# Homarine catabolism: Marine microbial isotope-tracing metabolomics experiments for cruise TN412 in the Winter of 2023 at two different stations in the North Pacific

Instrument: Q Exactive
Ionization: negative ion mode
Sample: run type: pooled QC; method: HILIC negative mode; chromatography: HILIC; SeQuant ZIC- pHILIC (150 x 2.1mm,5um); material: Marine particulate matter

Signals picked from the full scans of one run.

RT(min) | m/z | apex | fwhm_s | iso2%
21.29 | 94.029 | 2.9e4 | 5 | -
21.30 | 78.958 | 3.9e4 | 55 | -
21.32 | 71.013 | 3.9e4 | 23 | -
21.32 | 283.629 | 3.6e4 | 40 | -
21.32 | 116.024 | 3.3e4 | 10 | -
21.32 | 256.891 | 2.9e4 | 24 | -
21.33 | 194.906 | 3.3e4 | 21 | -
21.35 | 78.918 | 3.7e4 | 50 | -
21.35 | 82.960 | 3.0e4 | 6 | -
21.37 | 165.040 | 2.2e4 | 9 | -
21.38 | 72.008 | 3.2e4 | 6 | -
21.40 | 134.035 | 8.9e4 | 12 | -
21.40 | 111.055 | 5.8e4 | 26 | -
21.40 | 160.051 | 3.6e4 | 12 | -
21.40 | 100.039 | 2.5e4 | 9 | -
21.41 | 132.056 | 2.6e5 | 11 | -
21.41 | 137.940 | 2.4e5 | 170 | -
21.41 | 145.051 | 1.0e5 | 12 | -
21.41 | 95.024 | 9.6e4 | 11 | -
21.41 | 118.040 | 7.8e4 | 11 | -
21.41 | 123.055 | 7.6e4 | 16 | -
21.41 | 107.024 | 7.3e4 | 6 | -
21.41 | 150.067 | 6.9e4 | 7 | -
21.41 | 175.062 | 6.9e4 | 4 | -
21.41 | 66.009 | 6.7e4 | 10 | -
21.41 | 108.019 | 6.4e4 | 6 | -
21.41 | 157.051 | 4.9e4 | 35 | -
21.41 | 149.046 | 4.9e4 | 24 | -
21.41 | 125.035 | 4.9e4 | 25 | -
21.41 | 144.975 | 3.9e4 | 23 | -
21.41 | 186.078 | 3.5e4 | 21 | -
21.41 | 113.035 | 3.5e4 | 30 | -
21.41 | 161.046 | 3.4e4 | 11 | -
21.43 | 105.045 | 9.7e4 | 30 | -
21.45 | 96.056 | 3.0e4 | 9 | -
21.46 | 99.019 | 4.7e4 | 21 | -
21.46 | 199.170 | 3.7e4 | 29 | -
21.46 | 146.024 | 3.3e4 | 9 | -
21.48 | 87.019 | 4.3e4 | 29 | -
21.48 | 234.945 | 3.6e4 | 9 | -
21.48 | 226.919 | 2.5e4 | 17 | -
21.49 | 99.925 | 3.8e4 | 59 | -
21.51 | 99.044 | 2.5e4 | 13 | -
21.52 | 121.051 | 9.6e4 | 24 | -
21.52 | 120.056 | 8.9e4 | 12 | -
21.52 | 82.029 | 8.6e4 | 12 | -
21.52 | 159.067 | 5.9e4 | 13 | -
21.52 | 133.051 | 5.6e4 | 43 | -
21.52 | 189.078 | 4.6e4 | 21 | -
21.52 | 187.062 | 4.4e4 | 10 | -
21.52 | 194.965 | 3.4e4 | 12 | -
21.52 | 100.003 | 2.8e4 | 14 | -
21.54 | 122.035 | 1.1e5 | 12 | -
21.57 | 82.960 | 2.3e4 | 7 | -
21.57 | 256.236 | 2.2e4 | 4 | -
21.61 | 72.008 | 4.1e4 | 6 | -
21.62 | 186.933 | 6.4e4 | 13 | -
21.65 | 157.011 | 4.9e4 | 54 | -
21.67 | 82.029 | 1.4e5 | 13 | -
21.67 | 65.997 | 7.7e4 | 25 | -
21.67 | 109.941 | 6.4e4 | 70 | -
21.67 | 139.937 | 4.4e4 | 81 | -
21.67 | 71.013 | 3.9e4 | 20 | -
21.67 | 294.904 | 3.7e4 | 27 | -
21.67 | 94.029 | 3.2e4 | 12 | -
21.67 | 276.901 | 2.7e4 | 6 | -
21.69 | 136.051 | 1.2e5 | 12 | -
21.69 | 148.051 | 1.1e5 | 20 | -
21.69 | 87.019 | 2.0e4 | 6 | -
21.69 | 123.019 | 2.0e4 | 10 | -
21.70 | 214.080 | 1.4e5 | 49 | -
21.70 | 131.035 | 7.3e4 | 29 | -
21.70 | 130.040 | 7.3e4 | 38 | -
21.70 | 97.040 | 6.0e4 | 44 | -
21.70 | 144.056 | 3.0e4 | 20 | -
21.70 | 140.046 | 2.5e4 | 12 | -
21.72 | 61.009 | 4.1e4 | 16 | -
21.73 | 61.017 | 1.6e5 | 9 | -
21.73 | 108.019 | 5.5e4 | 13 | -
21.73 | 111.055 | 5.2e4 | 41 | -
21.73 | 164.983 | 3.6e4 | 17 | -
21.73 | 146.024 | 3.5e4 | 9 | -
21.73 | 246.930 | 2.4e4 | 10 | -
21.77 | 214.082 | 1.3e5 | 8 | -
21.77 | 61.018 | 9.3e4 | 12 | -
21.77 | 171.138 | 5.5e4 | 40 | -
21.77 | 157.051 | 5.1e4 | 11 | -
21.77 | 114.933 | 4.8e4 | 63 | -
21.77 | 138.066 | 3.1e4 | 24 | -
21.80 | 212.877 | 3.8e4 | 38 | -
21.81 | 199.170 | 4.1e4 | 43 | -
21.83 | 90.009 | 8.4e4 | 8 | -
21.83 | 171.067 | 7.9e4 | 7 | -
21.83 | 147.067 | 5.1e4 | 20 | -
21.83 | 187.062 | 3.2e4 | 9 | -
21.85 | 61.027 | 6.9e4 | 16 | -
21.86 | 176.941 | 4.0e4 | 28 | -
21.89 | 169.098 | 4.6e4 | 32 | -
21.91 | 194.964 | 3.5e4 | 48 | -
21.91 | 114.935 | 2.5e4 | 16 | -
21.92 | 61.036 | 7.9e4 | 50 | -
21.92 | 61.005 | 4.4e4 | 10 | -
21.92 | 87.019 | 3.1e4 | 6 | -
21.94 | 61.009 | 4.7e4 | 16 | -
21.94 | 115.920 | 3.3e4 | 11 | -
21.94 | 118.926 | 3.2e4 | 13 | -
21.96 | 61.002 | 2.2e5 | 8 | -
21.96 | 184.938 | 1.2e5 | 163 | -
21.99 | 224.930 | 4.7e4 | 79 | -
21.99 | 158.934 | 3.7e4 | 38 | -
21.99 | 328.926 | 3.6e4 | 15 | -
21.99 | 143.071 | 2.8e4 | 20 | -
21.99 | 196.935 | 2.4e4 | 5 | -
22.00 | 220.936 | 4.9e4 | 33 | -
22.00 | 139.937 | 3.6e4 | 31 | -
22.02 | 204.913 | 4.6e4 | 66 | -
22.04 | 276.901 | 3.1e4 | 11 | -
22.05 | 131.035 | 5.6e4 | 25 | -
22.05 | 111.936 | 3.7e4 | 6 | -
22.05 | 87.019 | 3.5e4 | 11 | -
22.05 | 82.960 | 2.4e4 | 8 | -
22.07 | 172.007 | 2.3e4 | 13 | -
22.08 | 80.011 | 5.2e4 | 45 | -
22.08 | 157.051 | 3.7e4 | 36 | -
22.08 | 256.236 | 3.2e4 | 13 | -
22.08 | 136.948 | 3.1e4 | 10 | -
22.10 | 124.051 | 6.4e4 | 9 | -
22.10 | 72.008 | 4.9e4 | 8 | -
22.10 | 96.008 | 4.2e4 | 77 | -
22.10 | 164.046 | 3.3e4 | 8 | -
22.10 | 212.877 | 3.2e4 | 18 | -
22.10 | 226.919 | 3.1e4 | 32 | -
22.12 | 256.891 | 3.0e4 | 35 | -
22.12 | 164.983 | 2.5e4 | 18 | -
22.13 | 176.941 | 3.8e4 | 25 | -
22.15 | 61.001 | 2.6e5 | 8 | -
22.15 | 122.035 | 9.9e4 | 18 | -
22.15 | 61.005 | 6.4e4 | 7 | -
22.16 | 66.008 | 7.6e4 | 17 | -
22.16 | 175.062 | 6.1e4 | 28 | -
22.16 | 108.019 | 5.5e4 | 12 | -
22.16 | 159.067 | 3.6e4 | 33 | -
22.20 | 97.040 | 4.9e4 | 16 | -
22.20 | 237.124 | 3.5e4 | 32 | -
22.21 | 61.027 | 7.8e4 | 20 | -
22.21 | 116.959 | 2.4e4 | 9 | -
22.23 | 256.236 | 4.0e4 | 8 | -
22.23 | 119.024 | 3.5e4 | 27 | -
22.23 | 194.906 | 2.8e4 | 10 | -
22.24 | 61.115 | 1.7e5 | 43 | -
22.24 | 143.070 | 4.0e4 | 6 | -
22.24 | 190.943 | 3.9e4 | 33 | -
22.24 | 211.278 | 3.2e4 | 29 | -
22.26 | 74.993 | 8.5e4 | 79 | -
22.29 | 151.039 | 4.9e4 | 46 | -
22.29 | 137.035 | 4.3e4 | 22 | -
22.31 | 61.002 | 2.0e5 | 6 | -
22.31 | 61.009 | 5.0e4 | 23 | -
22.31 | 149.046 | 2.4e4 | 8 | -
22.34 | 94.029 | 3.2e4 | 22 | -
22.34 | 162.067 | 2.9e4 | 16 | -
22.34 | 160.051 | 2.7e4 | 9 | -
22.34 | 187.062 | 2.5e4 | 14 | -
22.35 | 61.027 | 6.9e4 | 16 | -
22.35 | 71.013 | 4.1e4 | 13 | -
22.39 | 256.236 | 2.6e4 | 9 | -
22.42 | 144.975 | 4.0e4 | 44 | -
22.43 | 100.039 | 3.3e4 | 10 | -
22.43 | 78.918 | 2.4e4 | 6 | -
22.45 | 61.002 | 2.0e5 | 7 | -
22.45 | 146.024 | 4.5e4 | 57 | -
22.47 | 78.958 | 4.4e4 | 10 | -
22.48 | 116.959 | 2.2e4 | 8 | -
22.50 | 61.036 | 7.3e4 | 32 | -
22.54 | 61.027 | 6.1e4 | 8 | -
22.54 | 283.629 | 4.0e4 | 13 | -
22.54 | 234.945 | 3.6e4 | 28 | -
22.54 | 93.019 | 2.7e4 | 12 | -
22.56 | 210.059 | 1.1e5 | 22 | -
22.58 | 82.960 | 4.9e4 | 18 | -
22.58 | 111.055 | 3.7e4 | 8 | -
22.58 | 112.998 | 3.5e4 | 7 | -
22.58 | 194.906 | 2.9e4 | 10 | -
22.58 | 200.997 | 2.3e4 | 9 | -
22.59 | 211.278 | 3.8e4 | 12 | -
22.62 | 61.998 | 9.9e4 | 50 | -
22.62 | 93.000 | 4.0e4 | 13 | -
22.62 | 72.008 | 3.5e4 | 24 | -
22.66 | 139.937 | 3.0e4 | 12 | -
22.66 | 124.080 | 2.8e4 | 12 | -
22.67 | 212.877 | 3.6e4 | 24 | -
22.69 | 157.011 | 5.4e4 | 62 | -
22.70 | 162.067 | 5.1e4 | 6 | -
22.72 | 214.082 | 1.2e5 | 13 | -
22.72 | 71.013 | 4.3e4 | 22 | -
22.72 | 136.948 | 1.9e4 | 8 | -
22.75 | 250.948 | 9.2e4 | 24 | -
22.75 | 61.027 | 7.2e4 | 14 | -
22.77 | 61.009 | 4.3e4 | 5 | -
22.78 | 118.008 | 1.3e5 | 33 | -
